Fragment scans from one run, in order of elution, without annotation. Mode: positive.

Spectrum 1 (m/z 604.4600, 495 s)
272.118,2038 353.137,9999 415.120,3020 433.431,2025 515.115,2376 524.251,2298 585.355,8388 586.297,8622 587.219,4506 594.674,2259.

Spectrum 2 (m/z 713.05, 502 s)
551.246,2739 584.230,2761 592.181,2859 593.020,2059 597.318,2195 653.395,2126 668.176,3747 677.349,2553 694.246,7240 695.285,9999.

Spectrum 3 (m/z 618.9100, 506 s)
472.266,2220 505.261,1592 506.619,1889 558.079,1865 574.155,2274 575.301,1927 600.242,8329 601.278,9999 609.057,2411 610.076,1847.

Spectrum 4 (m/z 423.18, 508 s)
293.982,1736 338.223,2527 362.876,1916 365.088,5971 386.142,2428 387.128,1811 404.204,9999 405.187,8046 406.247,1715 414.432,2141.

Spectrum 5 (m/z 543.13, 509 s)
381.125,2237 455.174,3757 483.138,1670 489.918,1367 506.713,2157 507.407,9999 524.234,8564 525.220,9311 533.418,4047 534.194,1565.

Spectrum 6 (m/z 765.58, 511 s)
591.307,4714 603.253,2661 609.032,2524 691.205,3288 704.776,4211 735.379,2394 743.792,2452 747.159,9999 748.190,5078 756.121,2690.

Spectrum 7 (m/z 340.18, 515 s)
178.027,1658 241.125,2107 281.111,2489 281.973,8129 294.108,2001 296.051,1571 312.022,1780 322.027,9999 323.112,1797 330.891,5073.

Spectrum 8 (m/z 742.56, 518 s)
586.294,1120 595.320,1400 615.160,1272 681.580,1582 697.428,2319 698.328,3142 719.796,1091 724.249,9999 725.365,5195 733.433,1670.

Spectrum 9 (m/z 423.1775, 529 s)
294.088,1645 338.207,2481 362.945,1689 365.102,5532 386.140,2429 387.256,1472 404.187,9999 405.141,7934 406.130,1387 414.384,1636.

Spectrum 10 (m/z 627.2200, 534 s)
480.259,1848 513.360,1880 566.955,2434 569.387,2663 582.196,2174 583.370,2763 591.328,6171 608.196,9408 609.244,9999 617.533,3510.

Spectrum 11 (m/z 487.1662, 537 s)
258.124,1543 339.137,1380 355.108,3796 373.198,2202 426.312,1422 442.367,2496 468.210,9999 469.171,7143 470.277,1970 477.441,3418.

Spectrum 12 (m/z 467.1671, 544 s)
245.017,1825 305.100,3257 347.046,1742 407.016,3064 423.211,1583 449.161,9999 450.160,8232 451.115,1739 458.503,6357 459.330,1688.

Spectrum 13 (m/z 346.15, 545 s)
129.053,1704 146.973,1689 151.952,1747 157.051,1647 175.117,2254 270.111,1656 327.118,2124 328.117,9999 329.237,2817 336.779,3174.

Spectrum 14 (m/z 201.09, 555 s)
128.948,7406 130.033,838 145.012,1666 147.004,1109 155.161,4025 156.968,1493 171.082,1377 172.978,1324 182.977,9999 184.004,3676.

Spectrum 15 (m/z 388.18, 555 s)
128.957,2037 242.193,2824 260.207,4152 274.093,1339 288.222,1627 344.110,1421 370.197,9999 371.179,5976 378.864,8778 379.805,1257.

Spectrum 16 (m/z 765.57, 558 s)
509.229,1965 537.401,1946 591.363,4963 593.288,2661 603.344,3064 675.041,1903 703.218,1741 721.260,3415 747.254,9999 748.403,2326.

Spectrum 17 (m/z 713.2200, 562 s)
431.066,1494 551.102,2462 584.170,2929 607.353,1417 622.771,1621 654.589,1698 668.364,2690 694.281,9999 695.209,6205 696.193,1882.

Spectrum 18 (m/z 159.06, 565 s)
60.887,363 98.893,9999 102.848,1040 116.844,4487.

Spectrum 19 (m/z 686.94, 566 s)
272.140,1036 353.063,3288 434.220,9999 515.371,2126 525.208,1481 596.140,1092 605.183,1885 668.208,2284 669.229,1987 677.473,1126.

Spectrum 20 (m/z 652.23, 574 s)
463.263,9696 481.219,2663 509.189,2939 523.255,1914 538.368,1991 591.256,3647 607.303,4545 633.253,9999 634.217,8207 635.265,8300.

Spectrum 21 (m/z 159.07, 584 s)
60.917,264 98.883,9999 113.001,103 116.932,4589 132.012,130.

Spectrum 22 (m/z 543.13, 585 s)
380.949,1839 395.163,1618 414.223,1286 455.207,1772 498.188,1424 507.297,7529 524.238,7021 525.142,9999 526.137,1466 533.546,4087.

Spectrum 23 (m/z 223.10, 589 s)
129.012,534 133.975,5122 166.105,2815 174.995,1516 177.010,9999 192.926,702 195.085,692 204.989,2866 206.937,1565 214.068,2108.

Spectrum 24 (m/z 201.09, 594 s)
128.932,3659 142.878,1283 144.911,1971 156.946,4033 165.069,1133 171.027,1357 173.013,1160 182.902,9999 184.048,3232 192.098,2632.

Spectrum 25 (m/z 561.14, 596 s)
414.212,2239 431.102,1870 432.246,2325 471.357,1651 502.980,1828 516.450,1819 524.241,1910 542.254,9999 543.266,7323 551.291,2644.

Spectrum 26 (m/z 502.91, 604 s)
280.991,2372 331.238,2458 371.208,2168 389.311,2479 458.181,2035 459.295,2129 464.293,2138 484.210,7968 485.243,9999 486.302,2286.

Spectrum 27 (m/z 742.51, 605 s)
528.046,1496 529.297,1924 609.960,1583 622.598,1418 637.283,1262 642.745,1190 680.336,1584 682.118,2239 724.204,9999 725.406,2719.

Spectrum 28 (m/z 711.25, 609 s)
429.060,2890 549.008,3696 579.342,2837 581.936,2571 591.269,2079 595.540,2289 597.301,2372 667.418,3623 692.307,7519 693.255,9999.

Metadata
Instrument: LTQ FT
Sample: extract: acetonitrile:water; run type: medium control
Project: Peanut Pathogen Interactions
Accession: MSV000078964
